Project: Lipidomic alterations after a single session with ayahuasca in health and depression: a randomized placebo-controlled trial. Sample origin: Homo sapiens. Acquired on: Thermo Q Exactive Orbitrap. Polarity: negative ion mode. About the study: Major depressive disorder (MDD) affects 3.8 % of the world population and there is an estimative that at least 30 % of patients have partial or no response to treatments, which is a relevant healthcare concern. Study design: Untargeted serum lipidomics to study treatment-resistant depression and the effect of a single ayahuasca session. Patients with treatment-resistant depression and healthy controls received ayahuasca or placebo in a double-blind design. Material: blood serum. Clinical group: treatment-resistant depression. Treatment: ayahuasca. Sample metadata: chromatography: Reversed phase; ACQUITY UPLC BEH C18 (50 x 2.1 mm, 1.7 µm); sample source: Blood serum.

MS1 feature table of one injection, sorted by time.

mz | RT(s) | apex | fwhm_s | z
376.8916 | 29 | 1.1e5 | 26 | -
310.9566 | 29 | 1.0e5 | 15 | -
216.0087 | 29 | 8.5e4 | 10 | -
230.9347 | 29 | 1.7e5 | 17 | -
125.9001 | 29 | 1.3e5 | 12 | -
402.9951 | 29 | 9.7e4 | 6 | -
414.8212 | 29 | 9.2e4 | 14 | -
375.1660 | 29 | 9.0e4 | 15 | -
521.2372 | 29 | 8.4e4 | 6 | -
237.9503 | 30 | 2.8e5 | 19 | -
275.9712 | 30 | 1.4e5 | 27 | -
298.9660 | 30 | 9.0e4 | 28 | -
547.8628 | 31 | 3.2e5 | 12 | 1
394.8633 | 31 | 1.6e5 | 16 | -
452.8735 | 31 | 1.4e5 | 18 | -
471.8823 | 32 | 1.8e5 | 13 | -
472.8420 | 32 | 1.0e5 | 12 | -
136.9359 | 32 | 1.0e5 | 16 | -
114.9363 | 32 | 1.0e5 | 22 | -
219.0071 | 32 | 9.0e4 | 15 | -
503.0306 | 32 | 8.6e4 | 4 | -
529.8521 | 32 | 1.7e5 | 9 | -
378.9406 | 32 | 1.4e5 | 15 | -
654.8086 | 32 | 1.1e5 | 21 | -
118.0411 | 32 | 9.5e4 | 17 | -
451.8750 | 33 | 3.3e5 | 12 | -
433.9552 | 33 | 2.4e5 | 12 | -
296.9199 | 33 | 1.1e5 | 15 | -
511.8095 | 33 | 1.1e5 | 22 | -
154.9407 | 33 | 9.0e4 | 5 | -
113.0609 | 33 | 8.4e4 | 18 | -
188.8975 | 34 | 3.7e5 | 13 | -
190.8946 | 34 | 2.1e5 | 16 | -
356.9767 | 34 | 1.5e5 | 15 | -
159.1025 | 34 | 9.5e4 | 23 | -
357.9749 | 34 | 9.2e4 | 7 | -
494.8278 | 34 | 1.6e5 | 30 | -
332.8840 | 34 | 1.4e5 | 20 | -
394.9036 | 34 | 1.2e5 | 19 | -
546.2590 | 35 | 2.0e5 | 13 | -
385.9704 | 35 | 2.0e5 | 17 | -
458.0101 | 35 | 1.6e5 | 14 | -
521.2372 | 35 | 9.3e4 | 6 | -
115.9207 | 36 | 2.5e5 | 15 | -
294.1792 | 36 | 8.5e4 | 8 | -
175.0247 | 37 | 4.1e5 | 2 | -
117.0194 | 37 | 4.0e5 | 3 | -
189.9796 | 37 | 9.8e4 | 3 | -
278.0006 | 37 | 4.9e5 | 18 | -
452.0721 | 37 | 1.4e5 | 12 | -
489.2478 | 37 | 1.2e5 | 11 | -
307.9932 | 38 | 3.9e5 | 18 | -
130.9922 | 38 | 3.2e5 | 12 | -
302.0103 | 40 | 1.7e5 | 4 | -
534.8201 | 40 | 1.0e5 | 15 | -
224.0621 | 41 | 2.0e5 | 4 | -
141.0109 | 41 | 1.8e5 | 10 | -
336.9096 | 41 | 1.5e5 | 10 | -
617.7368 | 41 | 1.3e5 | 4 | 2
398.0313 | 41 | 1.1e5 | 4 | -
205.9892 | 41 | 9.6e4 | 4 | -
405.2859 | 41 | 9.3e4 | 25 | -
255.9606 | 42 | 1.4e5 | 13 | -
194.9398 | 42 | 1.1e5 | 10 | -
209.9690 | 42 | 4.7e5 | 12 | -
396.9308 | 42 | 2.3e5 | 7 | -
414.8869 | 42 | 2.1e5 | 14 | -
474.8539 | 42 | 1.6e5 | 14 | 1
256.9580 | 42 | 1.2e5 | 10 | -
141.0615 | 42 | 1.1e5 | 11 | -
147.9630 | 42 | 1.0e5 | 6 | -
314.8733 | 42 | 9.4e4 | 17 | -
390.3125 | 42 | 8.6e4 | 13 | -
305.0237 | 43 | 3.9e5 | 4 | -
336.9641 | 43 | 2.3e5 | 5 | -
141.0222 | 43 | 1.9e5 | 9 | -
143.9914 | 43 | 1.6e5 | 5 | -
255.6310 | 43 | 1.3e5 | 4 | -
276.9430 | 43 | 1.1e5 | 10 | -
125.0431 | 43 | 9.5e4 | 16 | -
224.0235 | 43 | 8.8e4 | 4 | -
387.0259 | 43 | 8.3e4 | 6 | -
269.9010 | 44 | 2.4e5 | 3 | -
208.9448 | 45 | 2.6e5 | 4 | -
258.9163 | 45 | 2.2e5 | 6 | -
141.0105 | 45 | 2.2e5 | 9 | -
212.9356 | 45 | 2.2e5 | 5 | -
192.9468 | 45 | 1.6e5 | 3 | -
323.0212 | 45 | 1.2e5 | 5 | -
387.1659 | 45 | 1.1e5 | 4 | -
255.1240 | 45 | 1.0e5 | 17 | -
162.8424 | 45 | 9.8e4 | 4 | -
189.9797 | 45 | 8.4e4 | 6 | -
301.1656 | 45 | 8.4e4 | 22 | -
191.0198 | 45 | 5.1e5 | 4 | -
181.0003 | 45 | 4.1e5 | 5 | -
133.0143 | 45 | 3.7e5 | 4 | -
175.0611 | 45 | 2.7e5 | 5 | -
352.7733 | 45 | 2.5e5 | 5 | -
296.9997 | 45 | 2.5e5 | 4 | -
243.1237 | 45 | 2.1e5 | 5 | -
188.0066 | 45 | 2.1e5 | 4 | -
137.8919 | 45 | 1.9e5 | 5 | -
208.9228 | 45 | 1.8e5 | 4 | -
254.9815 | 45 | 1.8e5 | 4 | -
238.8913 | 45 | 1.8e5 | 4 | -
227.9973 | 45 | 1.8e5 | 4 | -
231.1237 | 45 | 1.7e5 | 6 | -
610.6217 | 45 | 1.2e5 | 3 | -
562.9973 | 45 | 1.2e5 | 4 | -
173.8289 | 45 | 1.1e5 | 4 | -
225.1133 | 45 | 1.1e5 | 12 | -
125.9002 | 45 | 1.1e5 | 17 | -
211.0976 | 45 | 9.4e4 | 11 | -
165.0408 | 45 | 9.3e4 | 20 | -
168.8363 | 45 | 9.0e4 | 3 | -
168.0184 | 46 | 5.2e5 | 4 | -
355.0353 | 46 | 4.7e5 | 4 | -
165.0054 | 46 | 4.5e5 | 6 | -
437.1450 | 46 | 4.2e5 | 4 | -
171.8316 | 46 | 4.1e5 | 6 | -
292.8181 | 46 | 4.0e5 | 4 | -
203.0926 | 46 | 3.6e5 | 5 | -
147.0299 | 46 | 3.5e5 | 6 | -
161.0456 | 46 | 3.4e5 | 5 | -
174.0408 | 46 | 3.3e5 | 3 | -
129.0194 | 46 | 3.2e5 | 6 | -
243.0873 | 46 | 3.0e5 | 6 | -
132.9003 | 46 | 3.0e5 | 4 | -
201.0769 | 46 | 3.0e5 | 6 | -
425.0533 | 46 | 2.8e5 | 6 | -
207.0121 | 46 | 2.8e5 | 6 | -
115.0038 | 46 | 2.8e5 | 6 | -
189.0768 | 46 | 2.8e5 | 4 | -
257.1031 | 46 | 2.7e5 | 5 | -
144.9621 | 46 | 2.6e5 | 3 | -
202.9971 | 46 | 2.6e5 | 6 | -
107.0497 | 46 | 2.2e5 | 3 | -
244.9655 | 46 | 2.2e5 | 4 | -
281.9738 | 46 | 2.2e5 | 7 | -
567.2081 | 46 | 2.2e5 | 3 | -
160.8421 | 46 | 2.1e5 | 4 | -
191.0562 | 46 | 2.1e5 | 5 | -
273.0983 | 46 | 2.0e5 | 5 | -
214.8743 | 46 | 2.0e5 | 4 | -
188.0564 | 46 | 2.0e5 | 3 | -
140.9865 | 46 | 1.9e5 | 7 | -
230.0169 | 46 | 1.8e5 | 4 | -
427.0500 | 46 | 1.8e5 | 4 | -
376.7904 | 46 | 1.7e5 | 4 | -
183.0161 | 46 | 1.7e5 | 5 | -
289.1293 | 46 | 1.7e5 | 5 | -
274.8682 | 46 | 1.6e5 | 3 | -
257.1395 | 46 | 1.5e5 | 6 | -
247.0823 | 46 | 1.5e5 | 4 | -
235.0613 | 46 | 1.5e5 | 3 | -
296.8121 | 46 | 1.4e5 | 4 | -
156.0303 | 46 | 1.4e5 | 3 | -
245.0666 | 46 | 1.4e5 | 7 | -
205.0718 | 46 | 1.4e5 | 7 | -
201.0406 | 46 | 1.4e5 | 4 | -
194.9556 | 46 | 1.4e5 | 6 | -
163.0249 | 46 | 1.3e5 | 3 | -
146.8668 | 46 | 1.3e5 | 3 | -
253.1445 | 46 | 1.2e5 | 8 | -
199.0110 | 46 | 1.2e5 | 4 | -
252.9149 | 46 | 1.2e5 | 3 | -
269.1396 | 46 | 1.2e5 | 6 | -
359.2078 | 46 | 1.1e5 | 3 | -
183.0663 | 46 | 1.1e5 | 7 | -
215.0562 | 46 | 1.1e5 | 4 | -
204.9938 | 46 | 1.0e5 | 5 | -
164.8393 | 46 | 1.0e5 | 3 | -
182.0458 | 46 | 9.2e4 | 8 | -
150.8866 | 47 | 5.2e5 | 5 | -
165.0193 | 47 | 5.1e5 | 6 | -
260.8733 | 47 | 4.7e5 | 4 | -
131.0350 | 47 | 4.6e5 | 5 | -
173.0819 | 47 | 4.4e5 | 5 | -
245.1029 | 47 | 4.2e5 | 4 | -
192.9585 | 47 | 4.0e5 | 6 | -
132.9543 | 47 | 4.0e5 | 4 | -
294.8149 | 47 | 3.9e5 | 5 | -
231.0873 | 47 | 3.6e5 | 5 | -
212.8774 | 47 | 3.1e5 | 4 | -
159.0662 | 47 | 3.0e5 | 18 | -
217.0716 | 47 | 2.8e5 | 5 | -
215.0924 | 47 | 2.7e5 | 8 | -
243.1601 | 47 | 2.6e5 | 4 | -
217.1081 | 47 | 2.6e5 | 6 | -
318.8318 | 47 | 2.6e5 | 5 | -
215.1288 | 47 | 2.4e5 | 6 | -
259.1188 | 47 | 2.3e5 | 6 | -
385.1506 | 47 | 2.2e5 | 4 | -
229.1081 | 47 | 2.1e5 | 6 | -
350.7764 | 47 | 2.1e5 | 4 | -
162.8391 | 47 | 2.0e5 | 4 | -
354.7703 | 47 | 2.0e5 | 4 | -
199.0613 | 47 | 2.0e5 | 4 | -
144.8697 | 47 | 1.9e5 | 3 | -
219.0874 | 47 | 1.9e5 | 6 | -
159.0299 | 47 | 1.8e5 | 4 | -
273.1344 | 47 | 1.7e5 | 6 | -
227.1290 | 47 | 1.7e5 | 6 | -
229.1444 | 47 | 1.7e5 | 6 | -
212.8394 | 47 | 1.7e5 | 4 | -
261.1343 | 47 | 1.7e5 | 8 | -
229.0716 | 47 | 1.6e5 | 4 | -
127.0765 | 47 | 1.6e5 | 11 | -
436.7459 | 47 | 1.6e5 | 4 | -
285.2073 | 47 | 1.5e5 | 4 | -
259.0824 | 47 | 1.5e5 | 6 | -
168.9141 | 47 | 1.5e5 | 4 | -
526.6494 | 47 | 1.5e5 | 4 | -
324.7626 | 47 | 1.4e5 | 4 | -
233.0667 | 47 | 1.4e5 | 4 | -
287.1138 | 47 | 1.4e5 | 5 | -
357.0075 | 47 | 1.3e5 | 5 | -
213.0770 | 47 | 1.2e5 | 8 | -
261.0979 | 47 | 1.2e5 | 3 | -
112.9993 | 47 | 1.2e5 | 4 | -
247.1186 | 47 | 1.2e5 | 5 | -
224.9796 | 47 | 1.1e5 | 4 | -
245.1395 | 47 | 1.0e5 | 9 | -
315.1811 | 47 | 9.9e4 | 15 | -
257.1761 | 47 | 9.4e4 | 9 | -
266.8040 | 47 | 4.3e5 | 5 | -
182.0320 | 47 | 4.2e5 | 5 | -
176.9007 | 47 | 3.9e5 | 6 | -
173.0455 | 47 | 3.8e5 | 6 | -
326.7595 | 47 | 2.7e5 | 4 | -
227.0926 | 47 | 2.5e5 | 6 | -
328.7566 | 47 | 2.5e5 | 4 | -
351.1216 | 47 | 2.4e5 | 4 | -
181.0507 | 47 | 2.4e5 | 5 | -
468.6907 | 47 | 2.3e5 | 4 | -
178.8976 | 47 | 2.2e5 | 5 | -
410.7322 | 47 | 2.1e5 | 4 | -
149.0454 | 47 | 2.1e5 | 6 | -
301.1294 | 47 | 1.6e5 | 7 | -
272.7951 | 47 | 1.3e5 | 4 | -
143.0349 | 47 | 1.2e5 | 9 | -
303.1449 | 47 | 9.8e4 | 7 | -
313.1296 | 47 | 9.6e4 | 6 | -
259.1552 | 47 | 8.9e4 | 24 | -
256.9195 | 48 | 5.3e5 | 6 | -
171.0663 | 48 | 3.4e5 | 4 | -
315.1451 | 48 | 3.3e5 | 5 | -
445.2077 | 48 | 2.5e5 | 4 | -
267.1240 | 48 | 2.1e5 | 4 | -
397.2054 | 48 | 2.0e5 | 3 | -
369.1739 | 48 | 1.6e5 | 4 | -
258.9037 | 48 | 1.5e5 | 5 | -
575.2707 | 48 | 1.2e5 | 4 | -
362.9817 | 48 | 9.5e4 | 19 | -
401.2178 | 48 | 9.5e4 | 11 | -
167.0712 | 48 | 9.5e4 | 12 | -
345.1553 | 48 | 9.3e4 | 35 | -
290.9059 | 49 | 5.3e5 | 3 | -
424.8561 | 49 | 5.2e5 | 2 | -
311.9016 | 49 | 4.6e5 | 3 | -
312.8989 | 49 | 4.3e5 | 2 | -
141.0110 | 49 | 4.2e5 | 6 | -
330.9556 | 49 | 4.1e5 | 4 | -
178.9632 | 49 | 4.0e5 | 8 | -
430.8350 | 49 | 3.9e5 | 2 | -
295.9201 | 49 | 3.7e5 | 2 | -
380.0326 | 49 | 2.8e5 | 64 | -
519.2403 | 49 | 2.5e5 | 4 | -
230.9165 | 49 | 1.9e5 | 8 | -
198.9757 | 49 | 1.6e5 | 8 | -
290.8834 | 49 | 1.4e5 | 3 | -
185.9940 | 49 | 1.3e5 | 3 | -
185.0819 | 50 | 5.0e5 | 6 | -
271.9849 | 50 | 3.6e5 | 5 | -
137.0357 | 50 | 2.6e5 | 4 | -
251.9987 | 50 | 2.3e5 | 2 | -
282.9482 | 50 | 2.3e5 | 7 | -
140.9713 | 50 | 1.9e5 | 4 | -
186.1135 | 50 | 1.8e5 | 9 | -
149.0607 | 50 | 1.7e5 | 7 | -
142.9098 | 50 | 1.6e5 | 14 | -
213.0129 | 50 | 3.4e5 | 4 | -
140.9129 | 50 | 2.0e5 | 9 | -
213.0256 | 50 | 1.7e5 | 51 | -
117.0558 | 51 | 5.0e5 | 7 | -
144.0273 | 51 | 2.5e5 | 3 | -
159.1026 | 51 | 2.2e5 | 7 | -
131.0713 | 51 | 2.0e5 | 9 | -
145.0869 | 51 | 1.8e5 | 8 | -
382.9552 | 51 | 1.1e5 | 4 | -
163.0763 | 51 | 9.7e4 | 8 | -
140.9724 | 52 | 2.2e5 | 9 | -
103.0401 | 52 | 2.0e5 | 8 | -
173.1182 | 52 | 1.2e5 | 19 | -
373.0102 | 52 | 1.2e5 | 14 | -
229.0447 | 52 | 1.2e5 | 30 | -
185.1295 | 52 | 1.1e5 | 4 | -
209.9690 | 53 | 4.2e5 | 7 | -
242.1762 | 53 | 3.6e5 | 5 | -
148.9701 | 53 | 3.0e5 | 6 | -
144.0277 | 53 | 2.4e5 | 4 | -
309.1709 | 53 | 2.2e5 | 5 | -
311.1402 | 53 | 2.2e5 | 5 | -
345.0154 | 53 | 1.0e5 | 23 | -
187.1340 | 53 | 9.9e4 | 9 | -
250.0308 | 53 | 9.6e4 | 4 | -
351.1344 | 53 | 9.6e4 | 3 | -
101.9809 | 53 | 9.0e4 | 5 | -
231.0235 | 53 | 8.5e4 | 4 | -
378.1530 | 53 | 2.2e5 | 4 | -
329.2332 | 53 | 2.1e5 | 6 | -
449.1499 | 53 | 1.9e5 | 5 | -
147.9629 | 53 | 1.5e5 | 6 | -
230.0281 | 53 | 1.3e5 | 4 | -
447.1341 | 53 | 1.3e5 | 5 | -
148.9800 | 53 | 1.3e5 | 4 | -
178.0954 | 53 | 1.2e5 | 8 | -
269.1313 | 54 | 3.7e5 | 5 | 1
221.1546 | 54 | 3.2e5 | 5 | -
201.0379 | 54 | 2.2e5 | 4 | -
220.1466 | 54 | 1.6e5 | 5 | -
263.0127 | 54 | 1.1e5 | 7 | -
249.1494 | 54 | 8.3e4 | 15 | -
239.1288 | 55 | 4.8e5 | 5 | -
262.9896 | 55 | 2.7e5 | 8 | -
195.1391 | 55 | 1.6e5 | 6 | -
190.8945 | 55 | 9.0e4 | 6 | -
157.0116 | 55 | 8.5e4 | 6 | -
151.0260 | 55 | 2.5e5 | 4 | -
340.9666 | 55 | 1.2e5 | 9 | -
243.1713 | 55 | 9.8e4 | 3 | -
257.0519 | 55 | 9.5e4 | 46 | -
247.0135 | 55 | 8.9e4 | 8 | -
167.0017 | 55 | 8.3e4 | 4 | -
141.0610 | 56 | 2.4e5 | 11 | -
256.9579 | 56 | 1.7e5 | 35 | -
141.0920 | 56 | 1.3e5 | 19 | -
396.8762 | 56 | 1.2e5 | 53 | -
473.2390 | 56 | 9.6e4 | 4 | -
253.0305 | 56 | 9.3e4 | 9 | -
572.8048 | 56 | 8.9e4 | 7 | -
298.9895 | 57 | 1.5e5 | 4 | -
125.0243 | 57 | 1.4e5 | 7 | -
304.9642 | 57 | 1.3e5 | 56 | -
400.1457 | 57 | 1.0e5 | 4 | -
341.1087 | 57 | 8.8e4 | 4 | -
149.0454 | 58 | 4.8e5 | 5 | -
321.0802 | 58 | 3.3e5 | 5 | -
279.0389 | 58 | 2.5e5 | 6 | -
293.0490 | 58 | 2.3e5 | 5 | -
316.9243 | 58 | 1.7e5 | 65 | -
225.1111 | 58 | 1.3e5 | 4 | -
148.9911 | 58 | 1.1e5 | 6 | -
265.0145 | 58 | 1.0e5 | 5 | -
221.0122 | 58 | 1.0e5 | 4 | -
401.1299 | 58 | 8.7e4 | 3 | -
141.0112 | 58 | 4.7e5 | 14 | -
221.0666 | 58 | 3.2e5 | 7 | -
263.0178 | 58 | 2.9e5 | 5 | -
225.0617 | 58 | 2.4e5 | 4 | -
243.0621 | 58 | 2.4e5 | 5 | -
209.0043 | 58 | 2.0e5 | 28 | -
141.0628 | 58 | 1.9e5 | 15 | -
306.0576 | 58 | 1.4e5 | 5 | -
199.0379 | 58 | 1.3e5 | 4 | -
327.0005 | 58 | 1.0e5 | 39 | -
403.0830 | 58 | 1.0e5 | 4 | -
206.0103 | 58 | 9.9e4 | 3 | -
150.9887 | 58 | 9.7e4 | 25 | -
213.0160 | 58 | 8.8e4 | 6 | -
223.0822 | 59 | 3.7e5 | 4 | -
265.1480 | 59 | 3.5e5 | 6 | -
261.0591 | 59 | 1.9e5 | 4 | -
463.0122 | 59 | 9.4e4 | 28 | -
818.5845 | 59 | 9.3e4 | 46 | -
666.0596 | 60 | 5.0e5 | 5 | 1
467.1920 | 60 | 2.7e5 | 4 | -
358.9454 | 60 | 2.7e5 | 32 | -
169.1233 | 60 | 2.0e5 | 7 | -
135.0314 | 60 | 1.8e5 | 5 | -
597.2548 | 60 | 1.2e5 | 4 | -
379.1558 | 60 | 1.0e5 | 5 | -
163.0611 | 60 | 9.7e4 | 15 | -
287.0445 | 60 | 9.0e4 | 12 | -
181.0712 | 61 | 2.6e5 | 7 | -
277.1807 | 61 | 1.6e5 | 4 | -
163.0400 | 61 | 1.0e5 | 39 | -
329.1607 | 61 | 9.9e4 | 22 | -
217.0480 | 61 | 2.2e5 | 7 | -
245.9968 | 61 | 1.6e5 | 23 | -
407.1707 | 61 | 1.3e5 | 6 | -
433.2077 | 61 | 1.3e5 | 8 | -
238.0931 | 61 | 1.1e5 | 4 | -
500.9157 | 61 | 1.1e5 | 23 | -
213.0555 | 61 | 1.0e5 | 4 | -
187.1339 | 61 | 8.5e4 | 54 | -
418.9127 | 62 | 2.4e5 | 34 | -
140.9724 | 62 | 2.2e5 | 13 | -
144.0273 | 62 | 1.8e5 | 5 | -
